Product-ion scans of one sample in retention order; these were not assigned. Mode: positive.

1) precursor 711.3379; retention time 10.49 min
# m/z;norm. int.
121.100;0.060
133.100;0.052
147.115;0.062
159.115;0.054
161.095;0.048
163.110;0.049
171.115;0.071
183.116;0.042
189.126;0.046
191.141;0.044
203.141;0.049
205.122;0.044
221.153;0.053
711.331;1.000

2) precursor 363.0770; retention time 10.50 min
# m/z;norm. int.
348.053;0.005
363.077;1.000

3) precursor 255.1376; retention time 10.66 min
# m/z;norm. int.
254.107;0.019
255.022;0.481
255.082;0.076
255.116;0.101
255.137;1.000
255.171;0.034
255.207;0.020

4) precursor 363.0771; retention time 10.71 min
# m/z;norm. int.
348.053;0.005
363.077;1.000

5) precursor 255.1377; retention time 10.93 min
# m/z;norm. int.
254.972;0.005
255.022;0.582
255.082;0.079
255.115;0.133
255.137;1.000
255.171;0.049
255.210;0.019
255.230;0.006

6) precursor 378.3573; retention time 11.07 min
# m/z;norm. int.
69.039;0.627
100.004;0.636
109.101;0.776
140.098;0.662
144.961;0.641
150.807;0.637
259.827;0.753
262.749;0.651
368.066;1.000

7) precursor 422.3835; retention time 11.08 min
# m/z;norm. int.
150.008;0.445
194.887;0.409
200.079;0.437
247.984;0.462
286.833;0.433
351.417;0.432
368.374;0.425
390.290;1.000
404.303;0.630
409.006;0.601

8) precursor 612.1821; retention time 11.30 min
# m/z;norm. int.
91.057;0.430
167.055;0.362
239.094;0.630
240.095;0.200
241.091;0.308
285.008;0.179
299.061;0.398
300.061;0.191
301.058;0.329
355.068;0.629
356.069;0.382
357.066;1.000
375.077;0.267
420.992;0.207

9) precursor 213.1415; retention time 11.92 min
# m/z;norm. int.
129.047;0.012
145.042;0.070
147.021;0.011
179.099;0.009
195.131;0.068
197.110;0.043
213.141;1.000

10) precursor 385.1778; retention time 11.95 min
# m/z;norm. int.
53.928;0.007
72.888;0.007
86.979;0.009
112.894;0.008
159.976;0.010
272.216;0.009
278.192;0.009
285.137;0.009
385.177;1.000

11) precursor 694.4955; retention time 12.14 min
# m/z;norm. int.
105.848;0.057
169.171;0.052
184.039;0.052
223.088;0.056
231.111;0.053
251.199;0.047
262.754;0.057
312.184;0.051
317.254;0.053
439.201;0.090
495.263;0.989
551.325;1.000
607.386;0.459
636.430;0.102

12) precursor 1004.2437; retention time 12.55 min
# m/z;norm. int.
81.069;0.049
104.862;0.059
122.104;0.047
142.941;0.060
197.247;0.069
221.101;0.045
252.851;0.048
301.206;0.081
394.208;0.050
396.907;0.049
998.324;0.048
1004.239;1.000

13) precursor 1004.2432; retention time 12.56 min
# m/z;norm. int.
59.005;0.039
90.884;0.039
115.917;0.043
210.808;0.035
295.786;0.041
389.924;0.044
425.911;0.039
433.728;0.042
470.182;0.044
629.035;0.042
979.494;0.043
1004.240;1.000

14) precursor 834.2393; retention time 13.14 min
# m/z;norm. int.
91.057;0.267
167.055;0.656
225.042;0.278
239.094;0.846
240.095;0.245
241.093;0.255
299.061;1.000
300.061;0.393
301.058;0.469
355.069;0.750
356.068;0.365
357.066;0.456
359.028;0.436
361.025;0.356

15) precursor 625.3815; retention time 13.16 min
# m/z;norm. int.
57.028;0.048
401.128;0.068
416.693;0.020
457.193;0.423
513.255;1.000
569.316;0.116

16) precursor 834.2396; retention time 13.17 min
# m/z;norm. int.
91.057;0.222
167.055;0.627
239.094;0.875
240.094;0.198
241.091;0.249
299.061;1.000
300.060;0.357
301.058;0.385
355.068;0.611
356.069;0.374
357.067;0.513
359.027;0.401
361.025;0.246
373.077;0.183

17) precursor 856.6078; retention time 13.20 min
# m/z;norm. int.
57.991;0.036
76.012;0.039
92.985;0.039
100.112;0.080
144.102;0.102
188.965;0.039
268.088;0.040
428.495;0.068
449.708;0.060
528.367;0.212
546.378;0.212
591.062;0.038
667.754;0.044
856.605;1.000

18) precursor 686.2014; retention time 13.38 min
# m/z;norm. int.
91.057;0.387
167.055;0.339
225.042;0.263
239.094;0.518
240.096;0.160
241.091;0.186
299.061;0.217
301.058;0.179
355.069;0.240
357.067;0.285
359.027;0.898
360.028;0.501
361.025;1.000
431.086;0.134

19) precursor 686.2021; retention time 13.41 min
# m/z;norm. int.
91.057;0.416
114.073;0.152
167.055;0.356
225.042;0.241
239.094;0.480
240.095;0.151
241.091;0.150
299.061;0.220
301.058;0.150
355.069;0.215
357.067;0.288
359.027;0.862
360.028;0.469
361.025;1.000

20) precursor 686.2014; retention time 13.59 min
# m/z;norm. int.
91.057;0.380
114.073;0.144
167.055;0.381
225.042;0.238
239.094;0.448
241.091;0.161
299.060;0.228
355.068;0.222
356.069;0.147
357.067;0.257
359.027;0.847
360.028;0.456
361.025;1.000
431.085;0.126

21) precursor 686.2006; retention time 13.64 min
# m/z;norm. int.
91.057;0.427
114.073;0.205
167.055;0.506
225.043;0.196
239.094;0.508
241.091;0.218
299.059;0.237
301.059;0.214
355.068;0.263
356.073;0.183
357.067;0.404
359.026;0.974
360.029;0.565
361.026;1.000

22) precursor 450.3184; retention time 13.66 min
# m/z;norm. int.
50.035;0.042
92.887;0.026
103.920;0.025
116.835;0.025
127.133;0.026
160.915;0.024
303.188;0.023
329.109;0.026
352.094;0.024
358.306;0.183
360.322;1.000
376.321;0.027
404.314;0.091
450.317;0.989

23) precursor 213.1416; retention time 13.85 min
# m/z;norm. int.
60.090;0.007
64.089;0.007
100.140;0.007
129.048;0.016
134.099;0.008
145.043;0.068
159.986;0.007
169.809;0.008
171.824;0.008
181.232;0.007
183.940;0.007
195.130;0.070
197.110;0.040
213.141;1.000

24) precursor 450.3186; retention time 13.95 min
# m/z;norm. int.
60.089;0.057
76.953;0.055
90.976;0.182
106.935;0.056
148.186;0.053
149.915;0.065
185.982;0.062
211.853;0.059
231.100;0.085
322.126;0.063
358.305;0.210
360.322;0.876
404.309;0.098
450.318;1.000

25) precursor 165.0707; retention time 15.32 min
# m/z;norm. int.
109.064;0.012
109.101;0.006
119.085;0.014
123.044;0.009
123.080;0.010
137.023;0.006
137.059;0.021
137.096;0.021
141.065;0.007
147.043;0.007
147.080;0.018
165.069;1.000

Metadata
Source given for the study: environmental samples
Instrument: LTQ Orbitrap Elite
Setting: coastal pier, diel sampling
Material: seawater dissolved organic matter
Extract: PPL solid-phase extraction
Method: positive mode DDA LC-MS/MS, LTQ Orbitrap Elite
Dataset: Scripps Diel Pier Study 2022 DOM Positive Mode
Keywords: DOM, Non-targeted LC-MS/MS, marine, diel
